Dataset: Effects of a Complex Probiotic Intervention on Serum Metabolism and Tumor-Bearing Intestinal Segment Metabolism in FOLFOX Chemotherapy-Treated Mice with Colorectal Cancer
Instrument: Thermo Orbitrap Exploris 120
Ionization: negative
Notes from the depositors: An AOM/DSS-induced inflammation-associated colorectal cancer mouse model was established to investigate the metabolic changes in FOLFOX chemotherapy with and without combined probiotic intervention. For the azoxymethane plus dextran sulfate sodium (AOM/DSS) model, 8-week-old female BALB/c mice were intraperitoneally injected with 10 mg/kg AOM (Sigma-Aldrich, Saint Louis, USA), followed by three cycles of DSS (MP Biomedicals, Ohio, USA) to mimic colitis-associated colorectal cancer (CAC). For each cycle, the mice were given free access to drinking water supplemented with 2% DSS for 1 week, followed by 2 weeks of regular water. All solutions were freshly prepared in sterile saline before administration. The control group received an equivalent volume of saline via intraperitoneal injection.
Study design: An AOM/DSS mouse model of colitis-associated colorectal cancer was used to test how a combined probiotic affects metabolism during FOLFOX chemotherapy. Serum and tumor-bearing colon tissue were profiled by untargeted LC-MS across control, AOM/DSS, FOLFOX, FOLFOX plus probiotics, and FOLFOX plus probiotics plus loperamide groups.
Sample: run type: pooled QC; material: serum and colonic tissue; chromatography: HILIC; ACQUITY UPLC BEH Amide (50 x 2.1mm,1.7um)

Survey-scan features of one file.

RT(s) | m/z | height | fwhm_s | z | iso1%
121 | 512.334 | 2.7e6 | 3 | 1 | 24
121 | 155.009 | 2.4e6 | 3 | 1 | 6
122 | 467.300 | 2.9e6 | 5 | 1 | 30
123 | 103.035 | 9.8e6 | 16 | - | -
123 | 103.039 | 2.0e7 | 2 | 1 | 5
124 | 189.040 | 1.0e7 | 3 | 1 | 7
124 | 201.057 | 4.1e6 | 3 | 1 | 8
125 | 302.054 | 3.8e6 | 4 | 1 | 6
125 | 296.072 | 2.2e6 | 5 | 1 | 9
126 | 407.279 | 5.9e6 | 5 | 1 | 26
129 | 146.965 | 4.5e6 | 32 | - | -
129 | 89.024 | 2.3e7 | 9 | - | -
131 | 221.092 | 4.5e6 | 4 | 1 | 12
131 | 242.077 | 8.5e6 | 5 | 1 | 9
131 | 243.061 | 4.1e6 | 4 | 1 | 9
132 | 141.016 | 2.4e6 | 3 | - | -
137 | 141.016 | 4.4e6 | 5 | - | -
138 | 341.082 | 1.2e7 | 7 | 1 | 11
138 | 130.050 | 7.7e6 | 2 | 1 | 10
139 | 568.266 | 2.3e6 | 3 | 1 | 29
139 | 283.077 | 1.5e7 | 6 | 1 | 9
139 | 88.040 | 2.8e6 | 5 | 1 | 3
139 | 256.058 | 2.6e6 | 6 | 1 | 9
141 | 619.287 | 3.4e6 | 3 | 1 | 32
141 | 285.093 | 2.5e6 | 5 | 1 | 10
144 | 524.297 | 1.8e7 | 3 | 1 | 26
144 | 141.016 | 5.1e6 | 7 | - | -
147 | 599.318 | 1.4e7 | 3 | 1 | 30
147 | 98.024 | 6.5e6 | 7 | - | -
148 | 164.071 | 5.4e7 | 4 | 1 | 10
149 | 282.083 | 1.5e7 | 3 | 1 | 11
149 | 583.323 | 2.8e6 | 3 | 1 | 28
149 | 628.170 | 2.7e6 | 3 | 1 | 23
149 | 345.079 | 2.5e6 | 3 | 1 | 12
149 | 571.287 | 4.3e6 | 3 | 1 | 27
150 | 160.040 | 5.7e6 | 7 | 1 | 9
150 | 217.119 | 5.0e6 | 5 | 1 | 9
150 | 160.061 | 3.3e6 | 4 | 1 | 6
150 | 204.029 | 3.1e6 | 5 | 1 | 10
151 | 130.087 | 9.7e7 | 3 | 1 | 6
151 | 133.106 | 1.7e7 | 3 | 1 | 6
151 | 152.995 | 1.4e7 | 4 | 1 | 3
151 | 203.082 | 9.1e6 | 3 | 1 | 12
151 | 210.017 | 8.3e6 | 8 | 1 | 6
151 | 101.024 | 6.2e6 | 25 | 1 | 4
151 | 187.108 | 4.5e6 | 3 | 1 | 8
151 | 206.045 | 3.4e6 | 3 | 1 | 11
151 | 557.308 | 2.7e6 | 3 | 1 | 28
151 | 103.040 | 2.6e6 | 4 | 1 | 4
151 | 177.990 | 2.3e6 | 11 | 1 | 5
151 | 159.056 | 3.6e6 | 7 | - | -
152 | 281.098 | 1.8e7 | 3 | 1 | 9
153 | 218.102 | 5.7e7 | 3 | 1 | 10
153 | 437.212 | 4.0e6 | 3 | - | -
154 | 278.114 | 3.3e6 | 3 | 1 | 14
155 | 176.092 | 2.7e6 | 3 | 1 | 7
156 | 222.134 | 2.8e7 | 4 | 1 | 10
156 | 189.066 | 3.6e6 | 5 | 1 | 12
157 | 293.207 | 5.5e6 | 3 | 1 | 14
157 | 279.232 | 4.1e6 | 118 | 1 | 20
157 | 364.280 | 2.7e6 | 3 | 1 | 17
157 | 283.263 | 2.6e6 | 54 | - | -
157 | 310.150 | 2.2e6 | 3 | 1 | 14
157 | 182.031 | 1.3e7 | 5 | 1 | 5
157 | 281.247 | 5.8e6 | 118 | - | -
157 | 255.232 | 5.5e6 | 69 | - | -
161 | 141.016 | 6.4e6 | 11 | 1 | 5
161 | 181.071 | 3.5e6 | 4 | 1 | 7
162 | 325.088 | 3.3e6 | 7 | 1 | 12
162 | 237.087 | 2.7e6 | 3 | 1 | 10
163 | 148.043 | 2.0e7 | 3 | 1 | 6
163 | 254.014 | 6.2e6 | 7 | 1 | 7
163 | 328.106 | 2.2e6 | 3 | 1 | 13
164 | 242.051 | 5.4e6 | 5 | 1 | 7
164 | 341.083 | 3.0e6 | 6 | 1 | 11
165 | 201.025 | 6.1e6 | 15 | 1 | 12
165 | 217.002 | 5.9e6 | 14 | 1 | 7
165 | 146.965 | 4.2e6 | 5 | - | -
166 | 271.003 | 5.7e6 | 2 | - | -
166 | 286.977 | 2.5e6 | 2 | - | -
168 | 124.007 | 1.6e8 | 4 | 1 | 2
168 | 249.021 | 3.6e7 | 3 | 1 | 4
168 | 499.049 | 1.7e7 | 5 | 1 | 12
168 | 624.064 | 9.2e6 | 5 | 1 | 17
168 | 874.092 | 8.7e6 | 4 | 1 | 46
168 | 749.078 | 8.1e6 | 5 | 1 | 22
168 | 185.021 | 5.8e6 | 3 | 1 | 4
168 | 999.106 | 4.9e6 | 3 | 1 | 56
168 | 105.019 | 3.4e6 | 6 | 1 | 3
168 | 1124.121 | 3.3e6 | 3 | 1 | 78
168 | 936.599 | 2.7e6 | 3 | 2 | 57
168 | 1061.613 | 2.4e6 | 3 | 1 | 94
168 | 811.585 | 2.3e6 | 3 | 2 | 52
170 | 146.045 | 5.9e6 | 3 | 1 | 6
170 | 303.232 | 4.0e6 | 81 | 1 | 23
172 | 128.035 | 5.2e7 | 3 | 1 | 5
172 | 116.071 | 4.1e7 | 3 | 1 | 5
172 | 271.003 | 5.8e6 | 5 | 1 | 4
172 | 286.977 | 2.5e6 | 5 | 1 | 4
174 | 208.984 | 3.3e6 | 5 | 1 | 2
